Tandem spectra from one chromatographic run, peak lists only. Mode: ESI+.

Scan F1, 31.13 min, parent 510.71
#ProductMz | Rel. Int.
255.2316 | 999
256.2348 | 189
184.0733 | 100
227.2004 | 31
133.0860 | 26
117.0912 | 24

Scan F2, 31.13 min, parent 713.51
#ProductMz | Rel. Int.
255.2318 | 999
256.2352 | 195
175.1330 | 174
149.0234 | 144
157.1223 | 93
241.2161 | 73
233.1747 | 72
171.1380 | 65
307.2627 | 43
227.2007 | 32
177.1127 | 29
634.3030 | 23
323.2581 | 21

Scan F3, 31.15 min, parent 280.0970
#ProductMz | Rel. Int.
149.0234 | 999
179.0002 | 803
118.9429 | 478
160.9895 | 391
136.9533 | 314
57.0708 | 197
150.0267 | 98
180.0025 | 59
90.9483 | 55
230.8682 | 49
226.8936 | 43
95.0860 | 41
81.0705 | 38
69.0707 | 38
83.0862 | 36
113.0601 | 35
208.8830 | 34
72.9379 | 33
177.0050 | 32
161.9919 | 26
97.1018 | 25
109.1017 | 24
197.0109 | 24
116.9476 | 22
148.9900 | 22
71.0863 | 22
116.9638 | 21

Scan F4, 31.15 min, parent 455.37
#ProductMz | Rel. Int.
228.2039 | 999
227.2006 | 865
229.2065 | 142
103.0758 | 42

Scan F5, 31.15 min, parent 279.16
#ProductMz | Rel. Int.
179.0001 | 999
149.0234 | 644
160.9895 | 478
118.9429 | 198
136.9532 | 139
180.0026 | 61
150.0267 | 59
177.0051 | 49
197.0107 | 29
161.9917 | 28
230.8682 | 27
90.9482 | 26
158.9942 | 25
95.0861 | 21
226.8937 | 21

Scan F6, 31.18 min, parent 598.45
#ProductMz | Rel. Int.
255.2318 | 999
256.2352 | 188
89.0603 | 114
133.0861 | 64
171.1380 | 43
117.0913 | 24
227.2007 | 22
87.0448 | 22

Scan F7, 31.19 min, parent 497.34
#ProductMz | Rel. Int.
227.2005 | 999
184.0734 | 230
228.2039 | 180
104.1074 | 104
103.0758 | 39
117.0913 | 34

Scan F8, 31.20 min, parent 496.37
#ProductMz | Rel. Int.
227.2005 | 999
184.0734 | 257
228.2039 | 162
104.1075 | 110
103.0759 | 42
256.2347 | 30
117.0914 | 30
255.2315 | 25

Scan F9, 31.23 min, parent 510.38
#ProductMz | Rel. Int.
255.2316 | 999
256.2349 | 187
184.0733 | 110
117.0912 | 28
227.2007 | 26

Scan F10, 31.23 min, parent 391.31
#ProductMz | Rel. Int.
149.0234 | 999
227.2005 | 595
228.2039 | 105
150.0267 | 91
167.0340 | 58
355.0699 | 25
173.1322 | 22

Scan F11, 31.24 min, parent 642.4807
#ProductMz | Rel. Int.
255.2317 | 999
89.0603 | 211
256.2350 | 181
171.1379 | 75
133.0861 | 67
59.0500 | 33
87.0447 | 30
227.2007 | 27
113.0600 | 25
57.0707 | 20

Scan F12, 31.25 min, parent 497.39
#ProductMz | Rel. Int.
227.2004 | 999
184.0733 | 276
228.2038 | 168
104.1074 | 108
103.0758 | 41
117.0913 | 31
115.0756 | 21

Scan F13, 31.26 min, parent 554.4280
#ProductMz | Rel. Int.
255.2316 | 999
256.2350 | 184
89.0603 | 144
133.0860 | 45
227.2009 | 36
59.0500 | 27
171.1378 | 23

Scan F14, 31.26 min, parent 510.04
#ProductMz | Rel. Int.
255.2316 | 999
256.2350 | 179
184.0733 | 120
117.0914 | 52
227.2003 | 33
115.0757 | 30
133.0860 | 28
175.1326 | 20

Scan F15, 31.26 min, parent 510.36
#ProductMz | Rel. Int.
255.2317 | 999
256.2349 | 195
184.0734 | 106
117.0913 | 38
227.2008 | 27
133.0860 | 23
115.0756 | 22

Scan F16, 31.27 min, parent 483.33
#ProductMz | Rel. Int.
184.0733 | 999
104.1074 | 599
227.2004 | 186
313.2735 | 72
185.0770 | 65
464.3130 | 62
133.0859 | 56
228.2039 | 46
113.0600 | 43
299.2578 | 42
124.9999 | 36
105.1107 | 36
425.1388 | 35
300.0623 | 31
223.0634 | 30
301.0583 | 27
117.0913 | 27
299.0615 | 26
465.3181 | 20

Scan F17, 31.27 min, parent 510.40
#ProductMz | Rel. Int.
255.2316 | 999
256.2349 | 185
184.0734 | 107
117.0913 | 36
133.0860 | 28
227.2003 | 27
115.0756 | 25

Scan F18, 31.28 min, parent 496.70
#ProductMz | Rel. Int.
227.2004 | 999
184.0733 | 517
104.1074 | 187
228.2039 | 165
256.2354 | 62
255.2315 | 43
103.0758 | 40
117.0913 | 37
185.0771 | 31
115.0756 | 28

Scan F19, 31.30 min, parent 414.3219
#ProductMz | Rel. Int.
89.0603 | 999
121.0651 | 666
71.0863 | 509
85.1018 | 374
125.0001 | 345
165.0911 | 316
57.0708 | 284
133.0861 | 273
119.0859 | 184
113.0601 | 173
59.0500 | 121
227.2002 | 95
169.0260 | 95
87.0447 | 75
247.2053 | 62
271.1546 | 59
122.0686 | 58
93.0706 | 55
209.1174 | 49
147.0808 | 46
73.0656 | 44
90.0637 | 41
98.9846 | 39
177.1127 | 37
166.0950 | 35
95.0862 | 32
291.2312 | 29
83.0861 | 27

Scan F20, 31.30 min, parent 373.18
#ProductMz | Rel. Int.
285.0094 | 999
195.0838 | 459
91.0566 | 445
104.0697 | 367
286.0096 | 342
287.0069 | 257
373.1827 | 238
89.0590 | 225
173.1325 | 177
122.0814 | 173
355.0699 | 157
354.3002 | 147
129.0547 | 140
299.0613 | 126
268.9773 | 114
133.0860 | 107
111.0430 | 90
139.0212 | 87
125.0000 | 78
356.0698 | 67
85.1006 | 66
196.0880 | 65
83.0849 | 64
97.1004 | 63
95.0848 | 63
179.1067 | 61
86.0594 | 61
283.2627 | 60

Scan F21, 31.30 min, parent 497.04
#ProductMz | Rel. Int.
227.2004 | 999
184.0733 | 435
228.2037 | 173
104.1074 | 149
103.0758 | 41
117.0912 | 33
185.0768 | 30
115.0756 | 21

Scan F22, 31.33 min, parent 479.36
#ProductMz | Rel. Int.
227.2004 | 999
299.0614 | 222
223.0636 | 181
228.2038 | 162
225.0428 | 81
300.0617 | 56
355.0693 | 44
285.0096 | 36
167.0554 | 35
401.2872 | 32
224.0644 | 31
133.0860 | 29
103.0758 | 24
255.2317 | 21

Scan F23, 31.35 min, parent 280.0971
#ProductMz | Rel. Int.
179.0001 | 999
149.0233 | 778
118.9428 | 601
160.9895 | 511
136.9532 | 392
57.0707 | 140
150.0266 | 85
180.0027 | 71
90.9482 | 70
95.0860 | 41
177.0049 | 39
81.0705 | 32
161.9920 | 32
197.0107 | 32
230.8682 | 32
72.9378 | 32
69.0706 | 31
116.9636 | 26
83.0861 | 26
89.9403 | 26
74.9533 | 25
116.9476 | 25
113.0600 | 25
109.1015 | 24
148.9898 | 22
97.1016 | 20

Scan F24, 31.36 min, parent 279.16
#ProductMz | Rel. Int.
179.0000 | 999
149.0233 | 565
160.9894 | 484
118.9428 | 200
136.9532 | 131
180.0025 | 60
150.0266 | 53
177.0050 | 51
197.0107 | 28
90.9482 | 28
161.9916 | 26
158.9941 | 23
230.8680 | 23
131.9869 | 23
116.9636 | 22

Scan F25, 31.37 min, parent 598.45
#ProductMz | Rel. Int.
255.2316 | 999
256.2349 | 181
89.0603 | 105
133.0860 | 56
171.1379 | 45
117.0912 | 25

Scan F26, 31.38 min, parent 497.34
#ProductMz | Rel. Int.
227.2003 | 999
184.0732 | 555
228.2037 | 195
104.1074 | 180
103.0757 | 41
185.0767 | 36
117.0912 | 34
115.0755 | 23

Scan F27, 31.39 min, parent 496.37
#ProductMz | Rel. Int.
227.2004 | 999
184.0733 | 654
104.1074 | 223
228.2038 | 161
256.2352 | 58
255.2316 | 50
103.0757 | 42
185.0768 | 40
117.0912 | 40
115.0755 | 24
478.3289 | 24

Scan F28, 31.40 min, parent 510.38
#ProductMz | Rel. Int.
255.2317 | 999
256.2350 | 190
184.0733 | 138
117.0913 | 101
115.0757 | 49
133.0860 | 33
227.2009 | 29
175.1331 | 28
157.1226 | 22

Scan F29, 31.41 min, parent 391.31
#ProductMz | Rel. Int.
149.0233 | 999
227.2004 | 661
228.2038 | 111
173.1325 | 104
150.0266 | 91
167.0339 | 60
355.0697 | 33

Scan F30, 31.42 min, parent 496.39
#ProductMz | Rel. Int.
227.2004 | 999
184.0733 | 534
104.1074 | 199
228.2037 | 156
255.2316 | 49
256.2350 | 48
103.0758 | 43
117.0913 | 36
185.0767 | 32
478.3284 | 21

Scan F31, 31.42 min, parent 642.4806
#ProductMz | Rel. Int.
255.2317 | 999
89.0603 | 200
256.2350 | 180
171.1379 | 71
133.0860 | 60
59.0499 | 34
87.0446 | 30
113.0601 | 24
227.2007 | 22
57.0707 | 20

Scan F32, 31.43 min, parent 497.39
#ProductMz | Rel. Int.
227.2004 | 999
184.0733 | 420
228.2038 | 171
104.1074 | 171
103.0758 | 36
117.0912 | 31
185.0769 | 28
115.0757 | 23
255.2316 | 21

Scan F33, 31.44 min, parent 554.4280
#ProductMz | Rel. Int.
255.2317 | 999
256.2350 | 184
89.0603 | 129
133.0862 | 42
227.2005 | 30
59.0500 | 28
171.1379 | 27

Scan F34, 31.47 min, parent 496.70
#ProductMz | Rel. Int.
227.2004 | 999
184.0733 | 481
104.1074 | 198
228.2037 | 168
103.0758 | 44
255.2317 | 44
256.2349 | 37
117.0914 | 31
185.0768 | 28
115.0757 | 21

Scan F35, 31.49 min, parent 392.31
#ProductMz | Rel. Int.
227.2003 | 999
149.0233 | 862
228.2038 | 156
173.1325 | 92
150.0266 | 87
167.0338 | 56
89.0603 | 25

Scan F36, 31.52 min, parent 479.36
#ProductMz | Rel. Int.
227.2005 | 999
299.0615 | 233
223.0637 | 184
228.2038 | 163
225.0430 | 76
300.0620 | 58
355.0695 | 46
401.2873 | 46
133.0860 | 34
167.0554 | 32
103.0758 | 32
285.0097 | 32
224.0643 | 31
255.2316 | 31
117.0913 | 24
281.0501 | 20

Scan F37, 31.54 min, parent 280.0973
#ProductMz | Rel. Int.
179.0002 | 999
149.0234 | 741
118.9429 | 573
160.9895 | 494
136.9533 | 376
57.0708 | 150
180.0026 | 73
150.0268 | 72
90.9483 | 66
177.0050 | 34
95.0861 | 34
72.9379 | 33
89.0603 | 32
230.8683 | 32
197.0107 | 32
161.9918 | 31
81.0705 | 29
116.9477 | 26
74.9535 | 25
69.0707 | 24
89.9404 | 24
113.0601 | 24
131.9872 | 24
71.0863 | 23
148.9911 | 22
116.9638 | 22
83.0861 | 21
109.1016 | 20

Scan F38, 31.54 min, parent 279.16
#ProductMz | Rel. Int.
179.0001 | 999
149.0234 | 588
160.9895 | 471
118.9429 | 185
136.9532 | 126
180.0025 | 66
150.0267 | 54
177.0050 | 51
107.0707 | 35
197.0107 | 34
89.0603 | 34
161.9920 | 27
90.9482 | 27
158.9942 | 23
116.9637 | 21

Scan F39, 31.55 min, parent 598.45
#ProductMz | Rel. Int.
255.2317 | 999
256.2350 | 192
89.0603 | 110
133.0861 | 55
171.1378 | 47
117.0912 | 30
87.0446 | 26

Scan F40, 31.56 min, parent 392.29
#ProductMz | Rel. Int.
227.2005 | 999
149.0234 | 461
228.2038 | 168
150.0267 | 48
173.1326 | 30
167.0339 | 27

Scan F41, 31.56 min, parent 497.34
#ProductMz | Rel. Int.
227.2005 | 999
184.0734 | 969
104.1075 | 443
228.2041 | 188
185.0770 | 65
478.3289 | 45
117.0913 | 45
103.0758 | 38
125.0000 | 38
105.1108 | 37
313.2728 | 33
133.0861 | 30
255.2322 | 29
327.2885 | 27
325.2736 | 24
115.0759 | 23

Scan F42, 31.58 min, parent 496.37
#ProductMz | Rel. Int.
227.2004 | 999
184.0733 | 521
104.1074 | 230
228.2038 | 168
103.0758 | 43
255.2315 | 38
256.2347 | 35
117.0913 | 32
185.0770 | 28
478.3289 | 26
241.2159 | 23
133.0856 | 21

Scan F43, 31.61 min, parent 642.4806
#ProductMz | Rel. Int.
255.2316 | 999
89.0603 | 203
256.2350 | 201
171.1380 | 72
133.0861 | 70
241.2160 | 48
59.0500 | 48
113.0602 | 36
87.0446 | 30
57.0708 | 21

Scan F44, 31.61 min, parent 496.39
#ProductMz | Rel. Int.
227.2004 | 999
184.0733 | 682
104.1074 | 310
228.2038 | 159
256.2350 | 51
255.2319 | 45
185.0769 | 39
103.0758 | 38
117.0912 | 38
478.3288 | 33
241.2164 | 26
133.0860 | 23
124.9998 | 22
115.0758 | 21

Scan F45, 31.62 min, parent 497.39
#ProductMz | Rel. Int.
227.2004 | 999
184.0733 | 530
104.1074 | 242
228.2038 | 177
103.0758 | 42
117.0913 | 41
185.0769 | 35
241.2157 | 31
478.3300 | 24
115.0755 | 21
229.2067 | 21
124.9998 | 21

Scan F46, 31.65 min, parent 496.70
#ProductMz | Rel. Int.
227.2004 | 999
184.0733 | 682
104.1074 | 295
228.2038 | 158
241.2159 | 51
103.0758 | 45
185.0770 | 41
256.2350 | 38
255.2316 | 38
117.0913 | 38
478.3293 | 32
124.9999 | 25
313.2732 | 20

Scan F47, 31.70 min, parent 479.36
#ProductMz | Rel. Int.
227.2005 | 999
299.0615 | 303
223.0637 | 232
228.2039 | 169
225.0430 | 93
300.0620 | 72
355.0696 | 57
241.2160 | 55
401.2869 | 51
285.0095 | 46
167.0554 | 41
224.0643 | 39
133.0861 | 37
255.2317 | 31
103.0758 | 31
117.0914 | 24
281.0504 | 22
298.3102 | 22
356.0704 | 20
425.8274 | 20

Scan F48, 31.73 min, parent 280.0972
#ProductMz | Rel. Int.
179.0001 | 999
149.0233 | 674
118.9429 | 590
160.9895 | 530
136.9532 | 418
57.0707 | 136
180.0026 | 77
90.9483 | 71
150.0267 | 63
95.0861 | 45
69.0706 | 43
81.0705 | 42
177.0050 | 41
83.0862 | 38
161.9919 | 32
72.9378 | 32
97.1016 | 30
197.0107 | 26
109.1016 | 26
116.9637 | 26
116.9475 | 26
230.8682 | 25
131.9871 | 24
89.9404 | 23
67.0550 | 23
148.9898 | 23
71.0863 | 21
113.0600 | 21

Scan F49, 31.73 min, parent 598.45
#ProductMz | Rel. Int.
255.2317 | 999
256.2350 | 192
89.0603 | 100
133.0860 | 54
171.1378 | 47
117.0914 | 23
87.0447 | 22

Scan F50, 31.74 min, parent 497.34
#ProductMz | Rel. Int.
227.2004 | 999
184.0733 | 874
104.1074 | 351
228.2038 | 187
241.2162 | 67
185.0768 | 56
103.0758 | 43
478.3277 | 36
117.0912 | 33
313.2740 | 32
125.0001 | 30
115.0755 | 27
105.1106 | 24
327.2886 | 23

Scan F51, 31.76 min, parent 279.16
#ProductMz | Rel. Int.
179.0000 | 999
149.0233 | 522
160.9894 | 498
118.9428 | 190
136.9532 | 129
180.0025 | 64
150.0266 | 50
177.0049 | 47
197.0105 | 30
161.9919 | 28
95.0860 | 28
90.9482 | 27
230.8678 | 24
69.0706 | 24
83.0861 | 23
97.1016 | 23
158.9941 | 23
81.0704 | 22
116.9636 | 21
131.9871 | 21

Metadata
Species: Theonella swinhoei
MS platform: Q Exactive
Preparation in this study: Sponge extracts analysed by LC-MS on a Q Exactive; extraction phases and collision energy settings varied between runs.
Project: Theonella swinhoei (white chemotype)
MassIVE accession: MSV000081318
